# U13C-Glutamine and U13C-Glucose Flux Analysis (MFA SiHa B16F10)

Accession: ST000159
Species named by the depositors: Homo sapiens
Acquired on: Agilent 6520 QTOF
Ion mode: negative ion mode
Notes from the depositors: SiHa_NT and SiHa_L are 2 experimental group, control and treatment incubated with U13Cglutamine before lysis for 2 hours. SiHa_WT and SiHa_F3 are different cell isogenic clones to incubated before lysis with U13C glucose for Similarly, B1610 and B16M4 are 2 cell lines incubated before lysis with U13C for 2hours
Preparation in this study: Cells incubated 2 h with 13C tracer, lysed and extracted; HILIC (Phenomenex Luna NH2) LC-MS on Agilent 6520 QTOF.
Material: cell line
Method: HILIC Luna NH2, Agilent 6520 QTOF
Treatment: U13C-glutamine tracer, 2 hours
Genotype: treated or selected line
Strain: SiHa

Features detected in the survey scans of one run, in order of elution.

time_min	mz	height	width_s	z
16.89	134.934	1.0e3	31	-
16.90	486.859	1.4e3	7	-
16.90	235.112	1.1e3	10	-
16.90	192.955	1.0e3	8	-
16.92	371.021	1.9e3	21	-
16.92	651.099	1.0e3	16	-
16.94	295.882	2.4e3	24	-
16.94	468.846	2.0e3	20	-
16.94	356.892	1.9e3	15	1
16.94	413.872	1.3e3	15	-
16.94	478.834	1.2e3	27	-
16.94	394.840	1.1e3	15	-
16.95	311.094	2.3e3	61	-
16.95	374.856	2.3e3	36	-
16.95	265.006	1.8e3	79	-
16.95	399.860	1.7e3	27	-
16.95	410.815	1.3e3	29	-
16.95	340.892	1.2e3	20	-
16.97	253.016	2.3e3	22	-
16.97	291.030	2.3e3	11	1
16.97	260.917	1.8e3	20	-
16.97	391.866	1.8e3	21	-
16.97	96.971	1.4e3	20	-
16.97	982.993	1.4e3	10	-
16.97	340.985	1.1e3	6	-
16.99	176.939	3.1e3	14	-
16.99	291.033	2.6e3	16	-
16.99	354.854	2.6e3	29	-
16.99	296.881	2.2e3	22	-
16.99	331.899	1.8e3	13	-
16.99	340.888	1.2e3	11	-
16.99	434.842	1.0e3	7	-
17.00	432.826	2.6e3	19	-
17.00	78.960	2.6e3	19	-
17.00	450.835	2.3e3	16	1
17.00	176.980	2.0e3	111	-
17.00	256.896	1.7e3	17	-
17.00	514.947	1.6e3	54	1
17.00	348.908	1.5e3	14	-
17.00	400.858	1.3e3	19	-
17.00	134.931	1.1e3	20	-
17.02	175.949	2.7e3	16	-
17.02	373.859	2.0e3	22	-
17.02	332.885	2.0e3	15	-
17.02	486.856	1.9e3	18	-
17.02	442.868	1.7e3	91	-
17.02	458.827	1.6e3	41	-
17.02	638.781	1.2e3	41	-
17.02	216.916	1.2e3	17	-
17.04	401.993	1.8e3	21	-
17.04	271.099	1.4e3	15	-
17.04	278.920	1.3e3	12	-
17.04	369.005	1.2e3	19	-
17.04	499.843	1.2e3	56	-
17.04	501.839	1.1e3	26	-
17.04	235.180	1.1e3	26	-
17.05	520.846	1.6e3	53	1
17.05	255.234	1.5e3	25	-
17.05	290.882	1.2e3	17	-
17.05	494.838	1.2e3	16	-
17.05	426.019	1.2e3	26	-
17.05	235.112	1.2e3	7	-
17.07	477.836	2.0e3	28	-
17.07	276.877	1.4e3	19	-
17.07	448.268	1.0e3	16	-
17.09	554.810	1.2e3	19	-
17.09	216.912	1.1e3	8	-
17.09	459.302	9.6e2	12	-
17.14	405.159	1.3e3	18	-
17.15	275.099	1.9e3	23	-
17.15	141.017	1.3e3	74	-
17.17	305.074	2.0e3	8	-
17.17	376.851	1.4e3	16	-
17.17	304.170	1.1e3	11	-
17.19	253.020	2.0e3	10	-
17.19	175.952	1.4e3	15	-
17.19	295.887	1.2e3	14	-
17.20	308.082	2.1e3	5	-
17.20	271.883	1.2e3	7	-
17.22	261.073	3.0e3	25	-
17.22	159.893	2.9e3	16	-
17.22	178.894	1.6e3	13	-
17.22	390.251	1.0e3	49	-
17.24	229.047	2.8e3	22	-
17.24	275.884	1.4e3	26	-
17.24	261.125	1.2e3	33	-
17.25	177.897	2.7e3	20	-
17.25	310.984	1.2e3	7	-
17.25	157.122	1.1e3	25	-
17.30	428.838	1.7e3	17	-
17.30	260.920	1.4e3	7	-
17.30	198.956	1.4e3	12	-
17.30	376.856	1.3e3	15	-
17.30	217.102	1.0e3	18	-
17.32	233.049	1.3e3	17	-
17.34	358.880	1.1e3	31	-
17.35	146.042	1.8e3	29	-
17.35	273.009	1.3e3	27	-
17.35	276.881	1.1e3	20	-
17.37	304.165	1.4e3	11	-
17.37	434.291	1.1e3	20	-
17.37	348.857	1.1e3	26	-
17.39	461.289	1.6e3	105	-
17.39	361.187	1.1e3	14	-
17.39	356.849	1.0e3	17	-
17.39	499.843	9.9e2	7	-
17.40	271.090	1.7e3	10	-
17.40	128.036	1.7e3	20	-
17.40	254.905	1.5e3	19	-
17.40	475.303	1.4e3	19	-
17.40	271.881	1.2e3	27	-
17.42	286.073	2.6e3	13	-
17.42	211.075	1.1e3	10	-
17.44	261.126	1.4e3	25	-
17.44	175.955	1.1e3	10	-
17.44	143.108	1.1e3	33	-
17.45	270.930	2.7e3	19	-
17.45	177.037	1.5e3	6	-
17.47	289.066	2.2e3	25	-
17.47	353.858	1.9e3	65	-
17.47	262.059	1.8e3	12	-
17.47	265.150	1.3e3	13	-
17.47	211.915	1.2e3	25	-
17.47	295.891	9.6e2	6	-
17.47	491.303	9.6e2	28	-
17.49	304.167	1.4e3	24	-
17.49	330.988	1.2e3	6	-
17.49	448.268	1.1e3	33	-
17.50	459.308	1.4e3	43	-
17.50	254.962	1.2e3	8	-
17.50	244.046	9.6e2	20	-
17.54	437.967	1.0e3	9	-
17.55	253.022	2.2e3	14	-
17.55	413.858	1.7e3	16	-
17.55	291.098	1.1e3	17	-
17.57	288.913	2.9e3	23	-
17.57	416.269	1.9e3	126	-
17.57	233.045	1.5e3	18	-
17.59	255.233	1.4e3	46	-
17.59	198.955	1.4e3	14	-
17.59	120.038	1.0e3	9	-
17.60	275.881	1.3e3	29	-
17.60	406.246	9.6e2	55	-
17.62	275.105	1.6e3	34	-
17.64	353.861	1.9e3	7	-
17.64	255.235	1.4e3	8	-
17.64	434.971	1.3e3	45	-
17.65	308.079	3.1e3	37	-
17.65	347.040	1.5e3	24	-
17.65	265.147	1.5e3	26	-
17.67	177.034	1.8e3	24	-
17.67	356.845	9.8e2	42	-
17.69	577.820	1.9e3	85	-
17.69	196.994	1.6e3	42	-
17.72	364.890	1.8e3	33	-
17.72	432.265	1.7e3	172	-
17.72	150.941	1.7e3	52	-
17.72	276.877	1.2e3	20	-
17.74	260.920	1.9e3	66	-
17.74	150.944	1.6e3	10	-
17.74	276.882	1.2e3	8	-
17.74	273.013	1.1e3	16	-
17.75	176.928	1.9e3	7	-
17.75	475.300	1.4e3	12	-
17.75	560.807	1.0e3	32	-
17.77	353.856	2.1e3	16	-
17.77	264.010	2.1e3	10	-
17.77	413.825	2.1e3	11	-
17.77	413.877	1.9e3	8	-
17.77	273.885	1.2e3	5	-
17.77	502.836	9.7e2	67	-
17.79	214.914	2.8e3	37	-
17.79	344.033	1.2e3	36	-
17.79	330.990	1.1e3	11	-
17.79	235.179	9.6e2	10	-
17.80	312.986	1.9e3	36	-
17.80	254.958	1.1e3	18	-
17.80	390.859	1.1e3	6	-
17.80	553.819	1.1e3	56	-
17.80	463.276	1.0e3	19	-
17.80	596.810	1.0e3	12	-
17.80	658.790	9.7e2	8	-
17.82	275.018	2.1e3	14	-
17.82	233.043	1.5e3	9	-
17.82	254.903	1.4e3	9	-
17.82	252.921	1.3e3	11	-
17.82	254.962	1.3e3	16	-
17.82	348.860	1.2e3	12	-
17.84	271.879	1.3e3	10	-
17.85	150.941	2.0e3	30	-
17.85	337.064	1.2e3	55	-
17.89	271.097	1.6e3	27	-
17.89	473.289	1.3e3	160	1
17.89	489.291	1.0e3	68	-
17.89	283.262	1.0e3	32	-
17.90	214.911	2.4e3	4	-
17.90	616.982	1.3e3	19	-
17.92	94.982	1.7e3	221	-
17.92	168.964	1.4e3	60	-
17.92	261.127	1.1e3	21	-
17.94	285.099	1.5e3	4	-
17.94	452.953	1.2e3	19	-
17.94	580.902	1.1e3	11	-
17.95	742.071	1.6e3	10	-
17.95	271.882	1.4e3	30	-
17.95	220.886	1.0e3	18	-
17.97	451.949	1.1e3	29	-
17.97	504.932	9.8e2	27	-
17.99	113.016	2.5e3	20	-
17.99	378.988	1.4e3	15	-
17.99	193.902	1.1e3	21	-
17.99	209.057	1.1e3	26	-
17.99	425.091	1.0e3	15	-
18.00	174.059	2.5e3	329	-
18.00	506.941	1.1e3	25	-
18.02	147.029	2.0e3	22	-
18.02	177.033	1.9e3	62	-
18.02	453.957	1.4e3	22	-
18.04	249.016	1.9e3	17	-
18.04	742.065	1.6e3	17	-
18.04	454.960	1.3e3	30	-
18.04	361.191	1.1e3	67	-
18.04	152.933	1.0e3	53	-
18.05	87.010	1.6e3	17	-
18.05	85.031	1.3e3	21	-
18.05	196.990	1.1e3	7	-
18.05	410.084	1.1e3	22	-
18.05	131.026	1.0e3	17	-
18.07	112.013	1.7e3	20	-
18.07	580.896	1.1e3	7	-
18.09	270.932	2.7e3	11	-
18.09	275.109	1.4e3	9	-
18.09	425.094	1.0e3	13	-
18.12	133.032	1.5e3	20	-
18.12	304.171	1.1e3	26	-
18.14	502.928	2.1e3	25	-
18.14	132.030	1.3e3	22	-
18.14	301.008	1.2e3	20	-
18.14	289.060	1.1e3	36	-
18.15	198.957	1.4e3	37	-
18.15	358.877	1.1e3	31	-
18.17	275.105	1.6e3	9	-
18.17	254.959	1.5e3	26	-
18.19	416.270	1.9e3	33	-
18.19	449.953	1.2e3	24	-
18.24	983.000	1.7e3	95	-
18.24	120.037	1.5e3	24	-
18.24	272.089	1.4e3	10	-
18.24	691.975	1.0e3	23	-
18.25	435.278	1.1e3	107	-
18.25	265.003	1.1e3	10	-
18.25	451.295	9.9e2	15	-
18.29	416.269	1.8e3	101	-
18.30	184.986	2.2e3	23	-
18.30	330.847	1.7e3	49	-
18.30	196.989	1.6e3	6	-
18.30	312.983	1.5e3	19	-
18.30	217.102	1.2e3	49	-
18.30	261.128	1.1e3	16	-
18.30	760.767	1.0e3	18	-
18.32	254.903	1.6e3	11	-
18.32	252.870	9.9e2	34	-
18.34	288.916	2.1e3	19	-
18.34	230.860	1.3e3	152	-
18.34	275.109	1.1e3	10	-
18.34	350.857	1.1e3	45	-
18.35	188.903	1.9e3	152	-
18.35	448.270	1.1e3	80	-
18.37	288.910	1.8e3	18	-
18.39	489.290	1.0e3	10	-
18.40	248.870	2.0e3	121	-
18.40	308.838	1.6e3	80	-
18.40	434.968	1.4e3	15	-
18.40	560.809	1.1e3	18	1
18.42	439.879	2.5e3	10	-
18.42	461.289	1.5e3	62	-
18.42	211.076	1.1e3	9	-
18.44	249.017	1.6e3	26	-
18.44	296.881	1.0e3	20	-
18.45	318.149	1.1e3	79	-
18.45	176.895	1.1e3	11	-
18.45	168.973	1.0e3	8	-
18.47	285.098	1.7e3	63	-
18.47	537.810	1.1e3	13	-
18.47	691.976	9.8e2	9	-
18.49	175.957	1.0e3	25	-
18.50	595.794	1.1e3	24	-
18.52	261.126	1.2e3	28	-
18.52	254.965	1.2e3	6	-
18.54	271.881	1.7e3	78	-
18.54	459.306	1.5e3	69	-
18.54	607.377	1.1e3	30	-
18.55	233.044	1.7e3	16	-
18.55	285.048	1.7e3	16	-
18.55	304.169	1.2e3	64	-
18.55	400.861	9.7e2	29	-
18.57	514.946	1.6e3	154	-
18.57	373.863	1.2e3	65	-
18.57	176.893	1.1e3	9	-
18.60	432.265	1.5e3	110	-
18.62	176.045	3.0e3	336	-
18.62	364.892	1.1e3	9	-
18.62	550.772	1.1e3	19	-
18.64	553.819	1.6e3	73	-
18.65	211.915	1.3e3	109	-
18.65	340.984	1.2e3	27	-
18.65	319.887	1.0e3	6	-
18.65	235.921	1.0e3	23	-
18.67	330.995	1.2e3	44	-
18.69	168.965	1.3e3	9	-
18.69	364.889	1.2e3	6	-
18.69	404.997	1.1e3	23	-
18.69	558.947	1.1e3	13	-
18.69	581.815	1.1e3	13	-
18.70	264.007	2.2e3	37	-
18.70	150.942	2.1e3	27	-
18.70	406.005	1.3e3	20	-
18.70	176.979	1.3e3	10	-
18.70	982.995	1.2e3	9	-
18.70	437.971	1.0e3	43	-
18.72	312.986	2.0e3	24	-
18.72	431.835	1.6e3	41	-
18.72	255.233	1.2e3	9	-
18.74	404.000	2.3e3	21	-
18.74	374.856	1.8e3	83	-
18.74	193.054	1.5e3	28	-
18.75	141.016	1.4e3	57	-
18.77	448.002	2.6e3	20	-
18.77	581.976	2.1e3	21	-
18.77	596.813	2.0e3	34	-
18.77	475.304	1.8e3	123	-
18.77	432.262	1.4e3	6	-
18.79	276.925	1.1e3	8	-
18.79	296.882	9.6e2	28	-
18.80	312.985	1.9e3	10	-
18.80	558.952	1.1e3	17	-
18.80	700.794	1.0e3	11	1
18.82	254.958	1.1e3	24	-
18.82	158.926	1.0e3	24	-
18.82	193.904	9.8e2	7	-
18.84	501.839	2.2e3	42	-
18.84	419.011	1.4e3	17	-
18.84	345.016	9.7e2	53	-
18.85	272.932	1.3e3	8	-
18.85	255.236	1.1e3	5	-
18.85	360.934	1.0e3	18	-
18.87	478.836	1.5e3	12	-
18.87	289.061	1.0e3	20	-
18.87	621.832	1.0e3	11	-
18.87	448.988	9.8e2	20	-
18.87	681.791	9.6e2	22	-
18.89	211.079	1.2e3	28	-
18.89	235.110	1.1e3	36	-
18.89	346.055	1.1e3	18	-
18.89	364.888	1.0e3	20	-
18.89	276.932	1.0e3	7	-
18.90	272.090	2.2e3	49	-
18.90	431.835	1.7e3	31	-
18.90	330.995	1.3e3	19	-
18.90	478.840	1.3e3	57	-
18.90	273.012	1.3e3	44	-
18.90	198.958	1.1e3	9	-
18.90	485.983	1.1e3	18	-
18.90	320.887	1.1e3	37	-
18.90	293.042	9.8e2	14	-
18.92	196.905	2.6e3	20	-
18.92	434.291	9.7e2	48	-
18.94	404.232	1.3e3	114	-
18.94	273.009	9.6e2	26	-
18.95	866.356	1.7e3	31	2
18.95	317.892	1.3e3	59	-
18.95	265.007	1.3e3	10	-
18.97	348.855	1.4e3	46	-
18.99	314.896	1.1e3	9	-
19.00	198.954	1.3e3	15	-
19.02	999.920	2.6e3	17	-
19.02	691.977	1.5e3	13	-
19.02	956.974	1.3e3	107	-
19.02	1030.013	1.3e3	14	-
19.02	390.249	1.2e3	17	-
19.02	313.900	9.9e2	73	-
19.04	177.038	1.5e3	12	-
19.04	255.234	1.2e3	61	-
19.04	867.360	1.0e3	31	-
19.09	196.060	3.0e3	10	-
19.09	111.012	1.5e3	22	-
19.09	318.150	9.8e2	19	-
19.10	150.941	2.1e3	115	-
19.10	356.846	1.1e3	44	-
19.12	250.505	2.7e3	21	-
19.12	327.057	1.5e3	20	-
19.12	288.911	1.4e3	12	-
19.12	176.981	1.3e3	77	-
19.12	395.970	1.0e3	6	-
19.12	217.101	1.0e3	99	-
19.14	284.041	2.6e3	20	-
19.14	342.045	2.5e3	22	-
19.14	540.121	1.4e3	23	-
19.14	311.086	1.2e3	8	-
19.14	380.014	1.2e3	12	-
